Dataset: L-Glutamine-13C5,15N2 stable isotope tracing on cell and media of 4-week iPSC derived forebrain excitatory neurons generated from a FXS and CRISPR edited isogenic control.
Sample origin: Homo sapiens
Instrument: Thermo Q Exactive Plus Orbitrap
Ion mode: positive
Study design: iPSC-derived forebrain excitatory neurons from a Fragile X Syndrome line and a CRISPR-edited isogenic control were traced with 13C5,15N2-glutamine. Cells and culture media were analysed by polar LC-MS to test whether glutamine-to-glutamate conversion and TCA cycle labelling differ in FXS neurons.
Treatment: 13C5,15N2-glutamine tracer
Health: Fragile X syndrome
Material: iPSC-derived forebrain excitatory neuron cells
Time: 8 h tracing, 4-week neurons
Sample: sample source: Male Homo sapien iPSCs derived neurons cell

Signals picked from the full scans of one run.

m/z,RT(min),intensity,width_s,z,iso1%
116.071,4.46,2.2e6,20,-,-
111.092,4.46,1.8e6,10,-,-
139.123,4.46,1.1e6,16,-,-
290.123,4.48,3.1e6,19,1,14
202.107,4.48,2.2e6,23,1,10
130.159,4.48,2.1e6,17,-,-
310.128,4.50,1.5e7,20,1,15
114.066,4.50,1.4e6,46,-,-
245.095,4.50,1.4e6,22,1,13
328.139,4.53,3.6e7,22,1,17
100.112,4.53,1.1e6,135,-,-
350.121,4.55,3.0e6,22,1,17
423.206,4.58,2.6e6,19,1,22
115.087,4.58,1.4e6,10,1,7
88.076,4.62,4.1e6,19,-,-
114.066,4.62,1.8e6,17,-,-
111.092,4.62,1.5e6,34,-,-
114.092,4.62,1.1e6,39,-,-
74.097,4.65,6.1e6,39,-,-
130.159,4.65,1.9e6,54,-,-
121.084,4.65,9.6e5,4,-,-
375.098,4.67,2.2e6,20,1,18
72.081,4.67,1.7e6,24,-,-
353.116,4.72,3.5e7,26,1,17
316.136,4.72,2.9e6,10,1,13
160.043,4.72,1.3e6,26,1,8
309.127,4.74,6.1e6,22,-,-
237.086,4.74,1.7e6,11,-,-
118.065,4.79,7.8e6,7,1,8
107.049,4.79,2.1e6,13,-,-
166.092,4.79,1.7e6,11,-,-
120.081,4.81,2.7e8,13,1,9
103.055,4.81,1.7e7,10,1,8
144.081,4.81,8.6e6,14,-,-
131.049,4.81,2.8e6,13,1,10
126.101,4.81,2.4e6,7,-,-
166.086,4.84,3.0e8,14,1,10
172.106,4.84,3.6e6,13,-,-
190.086,4.84,3.2e6,13,1,17
149.060,4.84,2.8e6,14,1,14
207.113,4.84,2.4e6,13,1,14
91.055,4.84,1.7e6,11,-,-
121.078,4.84,9.5e5,11,-,-
167.083,4.86,1.5e6,11,-,-
120.085,4.86,1.3e6,11,1,15
116.071,4.89,2.7e6,24,-,-
294.171,4.89,1.1e6,16,-,-
103.055,4.93,8.1e6,6,-,-
294.155,4.96,2.5e8,18,1,14
276.144,4.96,1.2e8,20,1,13
371.086,4.96,4.3e6,17,1,13
258.133,4.96,4.1e6,20,1,13
230.139,4.96,3.9e6,18,1,13
248.149,4.96,3.0e6,18,1,10
659.112,4.98,8.5e6,16,1,23
330.060,5.00,3.4e8,18,1,10
121.084,5.00,5.8e6,7,-,-
113.108,5.03,2.9e6,8,-,-
137.046,5.03,2.8e6,18,-,-
103.055,5.03,2.7e6,6,-,-
240.123,5.03,1.0e6,23,-,-
136.062,5.05,4.5e6,33,1,6
86.097,5.05,2.4e6,8,-,-
551.168,5.05,2.0e6,18,-,-
330.076,5.05,1.5e6,14,-,-
88.076,5.10,4.1e6,36,-,-
541.148,5.10,1.1e6,18,1,23
74.061,5.10,1.1e6,51,-,-
74.097,5.12,5.5e6,23,-,-
152.071,5.12,1.3e6,16,-,-
253.085,5.15,2.0e6,16,1,10
169.097,5.15,1.7e6,16,1,10
115.123,5.15,9.8e5,24,-,-
86.097,5.17,4.0e7,4,-,-
104.071,5.17,1.2e6,108,-,-
212.095,5.19,2.0e7,43,1,7
222.116,5.22,8.6e6,18,1,11
111.092,5.22,1.9e6,23,-,-
115.087,5.22,1.6e6,16,-,-
72.081,5.22,1.6e6,30,-,-
133.099,5.22,1.3e6,9,-,-
139.123,5.22,1.1e6,55,-,-
171.113,5.24,3.5e6,66,-,-
132.102,5.26,2.9e8,10,1,7
86.097,5.26,1.1e8,11,1,5
294.100,5.26,3.5e6,13,-,-
221.092,5.26,3.4e6,11,1,9
139.119,5.26,1.9e6,13,-,-
203.082,5.26,1.6e6,11,1,15
209.092,5.26,1.0e6,10,1,13
312.111,5.29,1.0e7,13,1,14
120.081,5.29,4.2e6,6,-,-
173.129,5.29,3.4e6,13,1,11
568.159,5.29,2.8e6,9,1,19
133.099,5.29,2.1e6,10,-,-
532.253,5.29,1.3e6,7,1,20
371.315,5.31,1.3e6,7,-,-
297.159,5.31,1.2e6,7,-,-
335.106,5.31,1.2e6,11,-,-
87.100,5.33,4.6e6,7,-,-
88.076,5.36,3.6e6,16,-,-
198.087,5.41,2.8e6,14,-,-
284.164,5.43,1.1e7,30,1,11
239.082,5.43,3.0e6,10,-,-
450.193,5.43,1.5e6,32,-,-
460.215,5.43,9.8e5,38,-,-
238.984,5.45,1.9e6,17,-,-
515.161,5.45,1.2e6,6,-,-
312.195,5.45,1.1e6,6,-,-
99.091,5.48,2.4e6,13,-,-
239.148,5.48,2.1e6,17,-,-
239.118,5.50,1.3e7,15,-,-
239.086,5.50,5.9e6,14,-,-
239.130,5.50,5.8e6,6,-,-
239.077,5.50,3.9e6,17,-,-
239.144,5.50,3.1e6,20,-,-
242.113,5.50,1.6e6,21,-,-
477.272,5.50,1.1e6,11,-,-
716.306,5.52,1.2e7,15,-,-
481.196,5.52,9.8e5,13,-,-
239.106,5.55,2.7e9,20,1,8
477.205,5.55,6.8e8,15,1,19
221.095,5.55,1.7e6,18,-,-
119.300,5.55,1.5e6,17,-,-
240.104,5.57,1.4e7,21,-,-
717.300,5.57,6.5e6,14,1,29
242.098,5.57,9.8e5,20,-,-
715.303,5.59,3.7e7,15,-,-
953.402,5.59,7.9e6,15,1,50
131.118,5.59,5.7e6,37,-,-
477.241,5.59,4.5e6,18,-,-
239.082,5.59,3.8e6,8,-,-
238.988,5.59,2.9e6,20,-,-
953.902,5.59,2.3e6,8,2,174
239.221,5.59,1.6e6,10,-,-
79.478,5.59,1.6e6,11,-,-
370.200,5.62,2.1e7,18,1,17
239.122,5.62,6.7e6,21,-,-
239.133,5.62,4.4e6,11,-,-
239.066,5.62,2.5e6,18,-,-
152.037,5.62,1.9e6,20,-,-
88.076,5.66,2.2e6,11,-,-
239.056,5.66,1.2e6,18,-,-
367.150,5.69,2.3e6,16,-,-
150.058,5.71,4.2e7,7,-,-
518.238,5.73,1.5e7,13,1,21
118.087,5.73,1.7e6,24,-,-
262.128,5.76,4.7e7,13,1,11
133.032,5.76,2.1e7,10,1,5
104.053,5.76,5.9e6,11,-,-
388.157,5.76,5.6e6,11,1,18
443.196,5.76,4.5e6,14,1,18
130.159,5.76,3.5e6,10,1,10
244.118,5.76,1.5e6,14,-,-
234.134,5.76,1.0e6,11,-,-
280.139,5.78,7.1e7,13,1,12
188.071,5.78,2.2e7,13,1,12
205.097,5.78,1.6e7,14,1,11
151.062,5.78,2.8e6,13,-,-
152.054,5.78,2.6e6,10,-,-
267.064,5.78,2.5e6,10,-,-
147.113,5.78,2.3e6,20,-,-
171.113,5.78,2.0e6,13,-,-
216.123,5.78,1.7e6,16,-,-
156.072,5.78,1.4e6,11,-,-
102.055,5.78,1.1e6,14,-,-
737.285,5.80,3.6e6,14,1,29
146.060,5.80,1.0e6,13,-,-
294.154,5.80,9.5e5,31,-,-
115.123,5.83,1.7e6,29,1,5
499.187,5.85,5.5e6,18,1,21
113.108,5.85,3.3e6,13,-,-
354.079,5.88,1.7e6,14,1,15
74.097,5.90,7.8e6,20,-,-
147.113,5.90,3.0e6,7,-,-
171.113,5.90,2.8e6,7,-,-
139.050,5.92,1.1e7,11,1,7
277.062,5.92,4.2e6,19,1,8
138.055,5.92,1.4e6,13,1,9
104.071,5.92,9.9e5,20,-,-
261.088,5.95,1.1e7,20,1,9
115.087,5.95,9.5e5,29,-,-
251.069,5.97,1.4e6,13,1,11
301.093,6.02,1.1e6,19,1,11
147.113,6.11,4.2e6,13,-,-
136.062,6.11,1.4e6,13,-,-
88.076,6.14,4.1e6,27,-,-
123.055,6.14,1.5e6,16,-,-
114.092,6.14,9.8e5,32,-,-
100.112,6.16,1.2e6,150,-,-
131.118,6.19,4.8e6,14,-,-
118.086,6.21,7.1e6,4,1,12
72.081,6.24,8.9e6,6,-,-
104.071,6.24,1.2e6,14,1,5
127.050,6.28,1.1e6,10,-,-
72.081,6.33,8.4e7,9,1,5
118.086,6.35,1.9e8,7,1,0
129.102,6.35,2.7e6,13,1,8
171.113,6.35,2.7e6,10,-,-
72.081,6.38,9.0e7,4,1,0
